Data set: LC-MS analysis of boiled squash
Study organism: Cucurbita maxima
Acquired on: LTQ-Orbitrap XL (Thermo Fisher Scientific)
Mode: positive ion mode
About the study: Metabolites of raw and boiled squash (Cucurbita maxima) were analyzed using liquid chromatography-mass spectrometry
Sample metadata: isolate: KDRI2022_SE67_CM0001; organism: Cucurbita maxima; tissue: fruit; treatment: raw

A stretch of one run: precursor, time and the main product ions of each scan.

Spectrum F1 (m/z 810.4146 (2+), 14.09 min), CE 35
308.2190 5
421.2506 3
439.2524 3
456.2812 4
538.2704 4
666.1118 26
667.0104 3
680.0555 98
680.9666 10
722.4221 13
723.0397 16
727.7189 8
728.5059 3
736.3287 100
737.0671 85
787.8447 17
788.5892 18
793.1608 12
793.9255 4
994.4266 9
995.4246 3
1065.4731 15
1066.4680 8
1164.4276 35
1165.5173 22
1166.5278 5
1221.5868 14
1222.4960 11

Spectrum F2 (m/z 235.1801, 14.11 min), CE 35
86.0504 100
87.1090 6

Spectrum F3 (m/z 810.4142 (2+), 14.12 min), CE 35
308.2690 5
456.3282 3
665.8714 15
666.5693 11
671.2817 4
679.8329 56
680.5850 43
722.6424 23
723.5450 5
728.0543 6
736.4041 100
737.0644 93
788.0757 29
788.9363 5
792.8501 5
793.6116 11
801.5869 3
994.3428 7
995.3877 4
1065.4078 14
1066.5062 7
1136.5631 3
1164.5411 33
1165.5596 20
1166.5553 7
1221.5679 15
1222.5574 7
1223.5613 3

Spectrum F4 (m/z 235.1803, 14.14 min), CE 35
86.0362 100
87.1321 5

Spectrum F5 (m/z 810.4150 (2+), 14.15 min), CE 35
308.2404 5
439.0229 3
456.1925 3
538.2279 2
665.8331 14
666.6338 12
679.8235 56
680.5998 42
722.4493 14
723.1324 12
727.9368 7
736.3619 100
737.0253 78
787.8088 13
788.5782 13
793.1387 11
794.0939 5
994.4572 7
995.4644 3
1065.3997 14
1066.4182 8
1136.5485 3
1164.5594 28
1165.5731 18
1166.6239 4
1221.5432 14
1222.5813 8
1223.5295 2

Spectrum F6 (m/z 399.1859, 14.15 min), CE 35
126.9465 1
129.0042 10
145.0027 3
146.8187 10
162.9126 3
164.8948 5
182.9925 8
201.0484 11
218.9670 2
237.0158 100
238.7536 1
242.9122 2
251.3023 6
252.8575 24
255.0010 5
272.8418 17
290.9631 2
308.3129 11
309.0793 62
335.2599 2
353.2766 2
358.1173 1
363.2472 2
364.3660 2
367.2954 3
380.4453 5
381.3195 19
390.7474 1

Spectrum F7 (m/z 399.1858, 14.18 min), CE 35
129.0155 5
146.9622 8
162.8665 2
164.9570 4
183.1317 6
201.1868 7
218.9085 2
236.9988 100
252.9277 12
254.2084 3
255.0971 1
268.2270 2
272.3373 3
273.0300 10
308.3185 6
308.9917 39
362.4449 1
381.2149 2

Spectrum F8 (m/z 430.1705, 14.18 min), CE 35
377.0605 1
394.9913 100
411.8849 2
412.8878 6

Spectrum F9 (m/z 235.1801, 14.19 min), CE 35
86.0485 100
87.1559 5

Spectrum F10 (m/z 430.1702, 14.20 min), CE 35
377.0175 1
395.0362 100
396.0847 3
412.7043 8

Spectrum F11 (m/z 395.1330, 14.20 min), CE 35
179.1846 12
181.1938 4
225.0944 6
235.0069 6
239.0935 5
241.1315 6
243.2227 8
257.0629 4
259.1885 3
267.1422 7
269.0001 8
275.2071 3
285.1118 27
287.2261 12
289.1938 3
295.1010 4
303.0997 20
305.1633 2
313.0649 58
314.1505 4
321.0774 2
331.0327 100
332.0963 6
341.0690 22
342.1776 2
349.0358 35
359.0689 64
376.9837 47

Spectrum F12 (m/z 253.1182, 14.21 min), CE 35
107.0042 100
124.0110 12
130.0095 28
147.0129 45
207.1673 4
236.0539 19

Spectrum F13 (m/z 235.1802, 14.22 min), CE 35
86.0770 100
87.0887 5

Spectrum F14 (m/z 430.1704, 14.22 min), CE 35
377.0743 1
395.0102 100
395.9603 2
412.7890 7

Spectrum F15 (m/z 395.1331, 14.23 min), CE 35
179.1450 12
181.1847 4
195.1858 2
217.2066 2
225.2160 5
235.0056 7
239.1396 6
241.1838 7
243.1198 11
257.2694 3
259.1391 4
267.1180 8
269.0497 7
271.1538 2
275.1093 4
285.1180 32
287.1003 12
289.1507 5
295.1028 4
303.0548 22
313.0734 62
320.9735 3
331.0111 100
332.0905 3
341.0476 25
349.0034 34
359.0712 66
376.9729 46

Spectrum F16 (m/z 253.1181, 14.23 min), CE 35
107.0132 100
108.1257 6
123.8524 16
130.0093 32
131.0298 2
147.0271 51
148.0635 2
162.9352 2
168.0727 1
207.1117 5
236.0668 17
237.0967 2

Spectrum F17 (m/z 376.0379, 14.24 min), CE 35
307.9731 100

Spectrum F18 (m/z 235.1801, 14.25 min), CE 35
86.0766 100
87.1161 5

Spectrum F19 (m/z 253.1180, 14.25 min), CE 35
107.0738 100
108.0353 5
123.9297 15
130.0673 29
131.1650 1
147.0759 46
148.1524 2
162.9367 2
207.0361 6
235.2577 2
236.1197 17
237.1944 2

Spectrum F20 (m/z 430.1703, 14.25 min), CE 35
394.9959 100
396.0273 5
411.7027 1
412.7366 8

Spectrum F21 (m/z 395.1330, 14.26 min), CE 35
179.1072 15
181.1034 4
196.9908 2
220.8974 3
225.1389 5
233.1012 3
235.1243 9
239.1722 6
241.0840 6
243.0409 12
257.1059 4
259.1926 4
267.1254 8
269.1685 6
271.1761 3
275.2089 4
285.0455 31
287.0861 11
289.1911 5
295.1864 4
303.0696 20
313.0287 67
321.1253 2
330.9928 100
341.0370 23
348.9589 33
359.1411 55
377.0114 36

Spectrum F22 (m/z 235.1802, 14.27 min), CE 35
86.0450 100
87.1071 5

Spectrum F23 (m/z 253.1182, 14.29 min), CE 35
84.1122 1
107.0261 100
108.1122 5
123.9340 15
130.0173 33
131.0960 1
145.1200 2
147.0387 49
148.1325 3
162.8371 5
207.0757 9
208.1323 1
211.0053 2
234.0815 1
235.9722 20
237.1173 2

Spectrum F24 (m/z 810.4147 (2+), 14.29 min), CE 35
308.1885 3
439.1995 2
456.2509 2
538.3667 2
555.3236 1
626.3708 2
665.8411 14
666.5230 3
671.2503 2
679.8908 58
722.5308 16
727.3482 3
727.9719 3
735.7760 7
736.4739 100
780.6006 1
787.8747 19
788.5407 3
793.1340 10
801.6695 6
994.3998 6
1065.3573 12
1066.5284 3
1164.4855 27
1165.5381 6
1221.4772 13
1222.6204 3
1358.5181 2

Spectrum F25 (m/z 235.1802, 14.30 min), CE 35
86.0602 100
87.1156 5

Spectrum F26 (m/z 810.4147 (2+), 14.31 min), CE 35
308.2462 5
439.2613 3
456.1823 3
665.8062 13
666.4891 14
679.7690 48
680.4957 46
681.6255 3
722.6051 22
723.6928 3
727.6607 6
728.4954 3
736.3608 100
737.0620 68
787.8151 14
788.4955 15
793.1204 8
793.9664 6
994.4753 7
1065.3917 13
1066.3992 8
1164.5640 31
1165.5306 16
1166.4854 5
1221.4983 12
1222.4092 10
1223.6511 3
1358.6503 3

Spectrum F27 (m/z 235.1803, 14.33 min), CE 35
86.0542 100
87.0603 6

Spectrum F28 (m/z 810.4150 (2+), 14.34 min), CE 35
308.1580 3
439.2621 2
456.3337 2
538.3677 2
665.9226 10
666.5828 6
679.7572 32
680.5298 33
722.6840 12
723.4852 3
727.6210 4
728.4279 2
736.5626 100
737.5229 12
780.4932 2
787.9089 14
788.7817 6
793.1352 8
794.0624 4
994.3444 5
995.4141 2
1065.4120 8
1066.5742 4
1164.5052 20
1165.5410 12
1166.5966 3
1221.5088 9
1222.5388 6

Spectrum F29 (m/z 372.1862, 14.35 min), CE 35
115.0889 1
127.0319 2
133.1119 2
144.9588 5
163.0281 12
192.9677 2
217.1069 3
223.0434 29
240.1471 3
240.9864 4
258.9203 30
276.2587 2
277.0868 7
294.8765 100
318.2867 1
318.9414 2
354.0221 4
354.8445 17

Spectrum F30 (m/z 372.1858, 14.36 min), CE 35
127.0142 1
133.0165 1
144.9975 4
162.9490 10
192.8914 2
216.8371 3
222.8441 41
238.1743 2
239.2169 2
240.1617 2
241.0920 3
258.2320 3
258.9374 26
276.8310 8
294.3329 15
294.9858 100
295.9806 3
318.0793 2
318.8319 2
353.8599 5
354.7397 21

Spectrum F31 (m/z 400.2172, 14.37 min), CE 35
115.0270 4
127.0522 7
133.1244 7
144.9918 16
162.9574 31
216.9372 26
222.8515 54
235.9170 3
239.2135 4
241.0024 9
251.0604 12
259.0982 68
270.0332 6
277.0495 20
294.9513 100
297.8811 6
323.1732 3
325.3679 5
340.2370 6
343.3460 6
353.1884 8
354.9170 19
364.0239 6
367.1501 3
380.0009 7
382.1270 10
383.1126 5
391.0678 3

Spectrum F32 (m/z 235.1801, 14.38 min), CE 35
86.0517 100
87.0591 5

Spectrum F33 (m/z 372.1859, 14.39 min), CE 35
115.0607 1
127.0414 1
133.0075 1
145.1045 5
162.9747 12
192.8030 3
216.8662 3
222.8166 45
238.1978 4
240.1468 3
241.0545 4
258.9783 28
277.0784 7
295.0282 100
295.9799 1
318.0032 2
318.8287 3
353.0482 1
353.9492 5
354.7413 22

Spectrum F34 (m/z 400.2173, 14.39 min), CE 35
145.1061 6
163.0090 15
213.1170 5
217.0591 9
237.1431 26
251.3175 9
253.0463 9
258.9134 35
267.0714 22
268.1875 12
269.2125 18
270.1234 8
276.9428 20
294.3351 13
294.9357 100
308.7514 16
340.3505 6
352.9341 5
354.6797 24
355.3528 6
356.3222 9
359.1825 5
362.8976 9
379.0446 41
380.0622 12
381.2246 14
381.9286 7
382.9747 9

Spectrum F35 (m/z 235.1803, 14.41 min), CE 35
86.0762 100
87.1662 5
190.0692 2

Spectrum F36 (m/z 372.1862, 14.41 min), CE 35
127.0654 2
133.1085 1
144.9561 4
162.9481 10
193.0048 2
210.1494 1
216.9070 3
222.2440 4
222.8830 32
238.2133 7
239.2313 3
240.2155 4
241.0207 2
258.8873 26
277.0355 6
294.2781 13
294.9707 100
295.9076 1
353.7226 2
354.6976 24

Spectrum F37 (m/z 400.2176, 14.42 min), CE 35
145.1029 25
162.8187 44
178.2163 11
216.9979 6
222.9773 24
237.0736 10
238.1973 6
241.1289 18
251.2643 22
253.2459 6
259.1318 52
263.1021 6
267.1630 6
268.3379 17
270.0688 33
276.9745 7
294.9337 100
315.2932 8
318.7012 7
340.0691 8
367.3929 6
368.3085 6
379.2484 6
380.0914 12
381.4314 18
382.3630 33
383.3721 13
384.8631 8

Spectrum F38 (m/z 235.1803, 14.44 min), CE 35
86.0418 100
190.1635 4

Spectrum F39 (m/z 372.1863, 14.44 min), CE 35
126.9519 2
145.0853 4
147.0487 1
163.1024 8
192.8799 2
210.0743 6
216.9559 3
222.1059 3
222.9028 32
238.2123 10
239.1901 6
240.0757 2
240.8535 3
259.1350 22
276.8653 7
294.8937 100
318.8177 3
354.6661 20

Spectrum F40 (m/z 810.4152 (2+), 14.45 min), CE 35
308.2458 3
439.2042 2
456.1622 2
538.1139 2
555.2076 1
609.2468 1
665.9926 14
670.7731 1
679.9639 51
722.5721 15
727.7059 4
736.4372 100
780.3324 1
787.5519 5
788.1740 14
793.0972 8
793.8730 2
801.6061 6
994.4080 5
995.3410 1
1065.3765 10
1066.4067 3
1136.4508 1
1164.5164 25
1165.6375 6
1221.4597 12
1222.5493 4
1358.6029 2

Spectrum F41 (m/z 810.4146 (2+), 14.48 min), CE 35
308.2128 2
439.1628 2
456.2195 2
538.3032 3
665.8754 14
666.4963 4
679.7872 45
680.4142 13
681.4971 2
722.5829 15
727.3514 3
727.9765 3
736.4833 100
780.3053 1
788.0757 18
793.2567 9
801.6985 5
994.4029 5
995.4512 2
1037.4458 1
1065.4307 9
1066.4149 2
1136.5491 2
1164.5060 26
1165.5533 5
1221.5081 12
1222.6494 4
1358.6791 1

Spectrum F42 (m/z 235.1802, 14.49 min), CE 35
86.0289 100
87.0863 6
190.1391 5

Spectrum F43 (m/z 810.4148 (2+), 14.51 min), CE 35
308.1901 2
421.3693 2
456.2807 2
538.2386 3
626.3715 1
665.8251 14
666.4272 4
671.6010 2
679.7831 47
680.4396 15
722.5153 16
727.1495 2
727.8637 4
735.8987 10
736.6025 100
787.8315 13
788.4825 6
793.1740 9
801.4818 6
994.4397 6
1065.4198 10
1066.4408 3
1136.5005 2
1164.4785 27
1165.5989 8
1221.4727 13
1222.4609 4
1358.5487 2

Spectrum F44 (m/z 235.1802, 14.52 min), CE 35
86.0642 100
87.0485 5
190.0847 2

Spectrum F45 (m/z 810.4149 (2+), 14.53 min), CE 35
308.1834 2
439.1884 1
456.1608 2
538.3423 1
657.4688 1
665.8448 14
666.5067 4
671.5850 2
679.9177 55
681.2130 2
722.0159 3
722.6320 13
727.7029 6
736.4556 100
779.9329 1
787.8458 13
788.5013 3
792.6577 3
793.3670 6
801.6686 5
994.4227 5
1065.4406 12
1066.4592 2
1164.4836 26
1165.5859 8
1221.5247 12
1222.4965 4
1358.6281 2

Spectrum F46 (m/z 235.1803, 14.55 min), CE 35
86.0483 100
87.1117 6
190.1237 1

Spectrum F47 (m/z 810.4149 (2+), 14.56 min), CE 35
308.2751 3
439.3043 2
456.0862 2
538.2286 2
609.2647 1
657.4232 1
665.9877 16
671.1834 2
679.9285 56
681.2101 1
722.5226 14
727.4166 2
728.0782 4
736.4758 100
788.0634 18
793.1651 7
793.9137 2
801.2809 2
801.9540 4
994.3560 5
1065.4965 8
1066.4780 2
1136.6112 1
1164.5261 24
1165.4988 6
1221.6133 11
1222.5533 2
1358.5878 2

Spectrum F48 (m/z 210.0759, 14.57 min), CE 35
164.1035 85
165.1040 7
192.0686 100
193.1021 10

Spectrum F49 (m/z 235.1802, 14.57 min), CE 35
86.0605 100
87.0306 5

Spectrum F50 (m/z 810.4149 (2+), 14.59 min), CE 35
308.2797 2
421.2365 2
456.3224 2
538.2212 3
665.8601 14
666.5118 5
671.2272 2
679.7838 52
680.4478 16
722.5998 17
727.4240 2
728.0981 3
735.8242 7
736.5276 100
780.2752 2
787.9953 18
792.9060 6
793.5956 6
801.6046 7
994.5667 5
1065.4402 11
1066.5580 3
1136.5095 2
1164.5127 24
1165.5784 9
1221.5081 12
1222.4446 4
1358.6132 3

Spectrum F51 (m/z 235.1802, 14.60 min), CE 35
86.0191 100
87.0478 5
